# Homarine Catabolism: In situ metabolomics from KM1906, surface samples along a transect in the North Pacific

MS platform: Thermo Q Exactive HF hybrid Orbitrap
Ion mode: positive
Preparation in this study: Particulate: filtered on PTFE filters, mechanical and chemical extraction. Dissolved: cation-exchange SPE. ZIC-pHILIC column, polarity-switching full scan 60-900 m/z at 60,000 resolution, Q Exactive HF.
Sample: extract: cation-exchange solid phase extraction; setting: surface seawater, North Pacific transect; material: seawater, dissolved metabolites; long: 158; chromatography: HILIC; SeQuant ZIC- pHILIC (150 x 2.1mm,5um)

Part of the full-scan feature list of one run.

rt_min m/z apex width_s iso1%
14.77 108.045 1.7e4 21 -
14.78 356.880 3.4e4 37 -
14.78 136.950 2.2e4 45 -
14.78 159.065 1.8e4 92 -
14.80 129.091 2.2e4 137 -
14.80 124.041 1.6e4 14 -
14.80 212.165 1.5e4 43 -
14.80 123.081 1.5e4 26 -
14.81 164.930 2.3e4 55 -
14.81 193.002 2.2e4 86 -
14.81 97.084 2.0e4 31 -
14.81 135.067 1.8e4 39 -
14.81 140.143 1.8e4 15 -
14.81 280.900 1.7e4 35 -
14.83 136.076 2.0e4 83 -
14.83 338.870 1.9e4 54 -
14.83 520.355 1.7e4 7 -
14.83 193.134 1.5e4 7 -
14.83 358.201 1.5e4 10 -
14.84 382.877 7.2e4 100 -
14.84 300.885 3.5e4 33 -
14.84 313.996 3.5e4 58 -
14.84 240.918 2.8e4 21 -
14.84 186.944 2.0e4 36 -
14.86 144.927 7.9e4 51 -
14.86 294.952 4.9e4 46 -
14.86 234.918 4.3e4 39 -
14.86 121.101 1.7e4 94 -
14.86 155.070 1.5e4 7 -
14.88 478.865 5.8e4 59 -
14.88 249.185 1.6e4 36 -
14.88 182.027 1.5e4 26 -
14.89 364.866 2.0e4 38 -
14.89 416.373 1.5e4 60 -
14.91 261.121 2.3e4 35 -
14.91 383.876 2.1e4 37 -
14.92 89.108 5.5e4 186 -
14.92 72.045 1.7e4 26 -
14.94 278.903 7.8e4 56 -
14.94 288.289 1.5e4 68 -
14.94 227.200 1.5e4 19 -
14.95 556.842 2.0e4 26 -
14.95 471.936 1.8e4 133 -
14.95 279.903 1.6e4 34 -
14.95 284.295 1.6e4 5 -
14.95 521.876 1.6e4 70 -
14.95 200.968 1.6e4 39 -
14.95 134.096 1.5e4 8 -
14.97 552.871 4.2e4 31 -
14.97 335.978 2.6e4 31 -
14.97 277.098 2.0e4 46 -
14.97 173.081 1.6e4 20 -
15.00 77.039 3.7e4 80 -
15.00 378.863 1.6e4 6 -
15.00 416.862 1.6e4 78 -
15.02 354.099 3.6e4 44 -
15.03 60.058 5.7e4 62 -
15.03 402.884 4.1e4 52 -
15.03 166.064 1.6e4 89 -
15.03 314.147 1.6e4 69 -
15.03 93.070 1.5e4 23 -
15.05 202.922 4.7e4 46 -
15.05 272.143 1.9e4 127 -
15.05 209.153 1.7e4 43 -
15.05 303.903 1.5e4 8 -
15.08 203.956 3.8e4 32 -
15.08 120.972 1.7e4 72 -
15.08 340.348 1.6e4 14 -
15.09 162.907 1.9e4 47 -
15.09 501.888 1.5e4 13 -
15.11 678.827 1.6e4 90 -
15.14 220.925 3.1e4 41 -
15.14 138.091 1.5e4 69 -
15.16 227.260 1.7e4 51 -
15.16 480.861 1.7e4 19 -
15.16 460.854 1.5e4 63 -
15.17 93.070 1.5e4 5 -
15.19 170.154 1.6e4 111 -
15.19 197.153 1.6e4 50 -
15.19 599.853 1.5e4 16 -
15.20 172.097 1.9e4 18 -
15.20 202.144 1.7e4 126 -
15.22 241.003 1.6e4 49 -
15.22 412.889 1.5e4 9 -
15.24 184.889 1.8e4 35 -
15.24 547.915 1.7e4 29 -
15.27 193.002 1.7e4 15 -
15.31 156.077 1.6e4 51 -
15.33 124.041 1.6e4 45 -
15.33 101.035 1.6e4 19 -
15.34 153.127 1.5e4 14 -
15.36 136.076 1.5e4 48 -
15.38 279.159 6.4e4 863 -
15.38 230.175 1.7e4 16 -
15.38 128.082 1.6e4 19 -
15.39 157.122 2.0e4 39 -
15.39 674.855 1.9e4 40 -
15.39 139.075 1.8e4 139 -
15.39 261.143 1.5e4 53 -
15.39 581.841 1.5e4 13 -
15.41 186.185 2.5e4 11 -
15.44 216.159 1.5e4 23 -
15.46 392.960 4.3e4 138 -
15.46 234.133 2.0e4 131 -
15.55 582.839 3.5e4 151 -
15.55 579.866 1.8e4 64 -
15.55 512.949 1.7e4 20 -
15.56 601.849 1.6e4 7 -
15.56 112.095 1.5e4 97 -
15.58 596.878 3.6e4 78 -
15.58 393.958 3.5e4 78 -
15.58 295.973 2.6e4 70 -
15.58 111.117 1.9e4 10 -
15.60 140.082 2.4e4 84 -
15.63 660.816 1.8e4 90 -
15.63 178.123 1.6e4 39 -
15.64 494.938 2.0e4 19 -
15.64 172.097 1.9e4 24 -
15.69 519.901 1.6e4 23 -
15.71 398.913 3.8e4 24 -
15.71 440.906 3.2e4 112 -
15.71 577.871 2.4e4 43 -
15.72 500.890 4.4e4 105 -
15.72 651.890 1.6e4 13 -
15.72 320.969 1.5e4 31 -
15.74 578.867 4.7e4 129 -
15.75 266.915 2.1e4 117 -
15.75 212.212 1.8e4 74 -
15.75 97.051 1.6e4 28 -
15.75 180.102 1.5e4 46 -
15.75 300.885 1.5e4 10 -
15.77 518.901 3.7e4 126 -
15.77 101.035 1.5e4 26 -
15.77 111.117 1.5e4 34 -
15.78 369.135 1.7e4 13 -
15.78 149.117 1.7e4 16 -
15.80 60.058 5.0e4 117 -
15.80 240.918 1.5e4 22 -
15.82 228.105 1.6e4 9 -
15.82 108.045 1.5e4 25 -
15.83 151.096 2.0e4 79 -
15.83 501.888 1.8e4 146 -
15.83 185.154 1.8e4 24 -
15.83 548.868 1.6e4 28 -
15.83 84.045 1.6e4 12 -
15.83 137.057 1.5e4 20 -
15.83 700.852 1.5e4 9 -
15.88 397.915 5.5e4 181 -
15.88 417.957 2.0e4 64 -
15.88 422.912 1.8e4 105 -
15.89 77.039 3.5e4 34 -
15.89 451.928 1.6e4 66 -
15.91 416.373 1.7e4 68 -
15.91 83.086 1.5e4 28 -
15.93 140.107 1.6e4 33 -
15.93 356.279 1.6e4 121 -
15.93 229.199 1.6e4 55 -
15.93 580.862 1.5e4 42 -
15.94 573.912 3.0e4 93 -
15.94 470.938 2.3e4 83 -
15.94 202.144 1.9e4 95 -
15.96 462.147 1.7e4 45 -
15.97 651.890 1.6e4 33 -
15.97 622.876 1.5e4 55 -
15.99 435.951 3.2e4 121 -
15.99 591.923 2.5e4 46 -
15.99 100.040 1.7e4 51 -
16.00 626.846 2.5e4 25 -
16.00 523.872 1.7e4 18 -
16.02 357.973 2.8e4 108 -
16.02 144.081 1.9e4 29 -
16.02 604.864 1.9e4 32 -
16.02 494.938 1.7e4 69 -
16.02 124.041 1.5e4 29 -
16.04 513.946 2.9e4 80 -
16.04 499.894 2.4e4 138 -
16.04 517.904 2.1e4 139 -
16.04 110.060 2.0e4 138 -
16.04 156.077 1.7e4 7 -
16.04 75.094 1.6e4 65 -
16.05 133.097 4.0e4 45 -
16.07 84.058 1.8e4 49 -
16.07 419.992 1.5e4 11 -
16.08 103.087 2.6e4 12 -
16.10 127.087 1.9e4 139 -
16.10 512.949 1.6e4 65 -
16.10 700.851 1.5e4 16 -
16.11 116.071 5.3e4 115 -
16.11 362.928 3.3e4 68 -
16.11 426.884 2.2e4 65 -
16.11 595.881 1.8e4 93 -
16.13 135.067 1.7e4 26 -
16.16 185.154 1.5e4 17 -
16.18 93.070 1.6e4 88 -
16.19 284.294 1.8e4 74 -
16.21 704.823 1.9e4 52 -
16.25 209.154 1.6e4 109 -
16.25 451.928 1.6e4 14 -
16.25 519.900 1.5e4 27 -
16.27 366.917 1.8e4 84 -
